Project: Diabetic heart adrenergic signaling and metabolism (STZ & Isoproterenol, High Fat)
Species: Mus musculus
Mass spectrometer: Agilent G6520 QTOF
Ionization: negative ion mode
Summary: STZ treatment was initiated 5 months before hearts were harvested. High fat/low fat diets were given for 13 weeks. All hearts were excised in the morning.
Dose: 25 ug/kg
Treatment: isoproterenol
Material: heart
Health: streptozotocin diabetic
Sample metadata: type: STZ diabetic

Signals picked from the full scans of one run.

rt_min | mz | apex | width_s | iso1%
5.56 | 558.118 | 1.3e3 | 35 | -
5.56 | 183.091 | 8.7e2 | 15 | -
5.58 | 761.549 | 2.2e3 | 94 | -
5.58 | 271.089 | 1.4e3 | 11 | -
5.59 | 1108.575 | 1.8e3 | 40 | 68
5.59 | 213.135 | 1.6e3 | 26 | -
5.59 | 1075.610 | 1.1e3 | 40 | -
5.59 | 212.060 | 1.1e3 | 13 | -
5.59 | 937.974 | 9.0e2 | 48 | -
5.61 | 314.220 | 1.7e3 | 12 | -
5.61 | 326.020 | 1.6e3 | 31 | -
5.61 | 1130.556 | 1.5e3 | 38 | -
5.61 | 573.121 | 1.2e3 | 12 | -
5.61 | 806.204 | 8.9e2 | 8 | -
5.63 | 327.014 | 3.7e3 | 43 | -
5.63 | 696.233 | 2.2e3 | 25 | -
5.63 | 536.136 | 1.8e3 | 30 | 28
5.63 | 115.057 | 9.6e2 | 9 | -
5.64 | 543.119 | 1.9e3 | 34 | -
5.64 | 407.139 | 1.3e3 | 66 | -
5.64 | 752.434 | 1.0e3 | 45 | -
5.66 | 340.991 | 1.6e3 | 50 | -
5.66 | 269.232 | 1.0e3 | 9 | -
5.66 | 582.209 | 8.3e2 | 17 | -
5.68 | 557.115 | 4.8e3 | 32 | -
5.68 | 837.517 | 2.4e3 | 70 | -
5.68 | 719.440 | 2.1e3 | 63 | 52
5.68 | 161.036 | 1.8e3 | 86 | -
5.68 | 177.032 | 1.3e3 | 39 | -
5.69 | 329.234 | 2.4e3 | 12 | -
5.69 | 359.101 | 9.8e2 | 14 | -
5.71 | 806.532 | 1.4e3 | 11 | -
5.71 | 487.121 | 1.3e3 | 37 | -
5.71 | 1159.954 | 1.0e3 | 310 | -
5.73 | 718.215 | 2.5e3 | 29 | -
5.73 | 857.334 | 2.3e3 | 24 | 41
5.73 | 180.049 | 1.6e3 | 38 | -
5.73 | 762.549 | 1.3e3 | 24 | -
5.73 | 1110.579 | 1.3e3 | 33 | -
5.73 | 573.093 | 1.2e3 | 20 | -
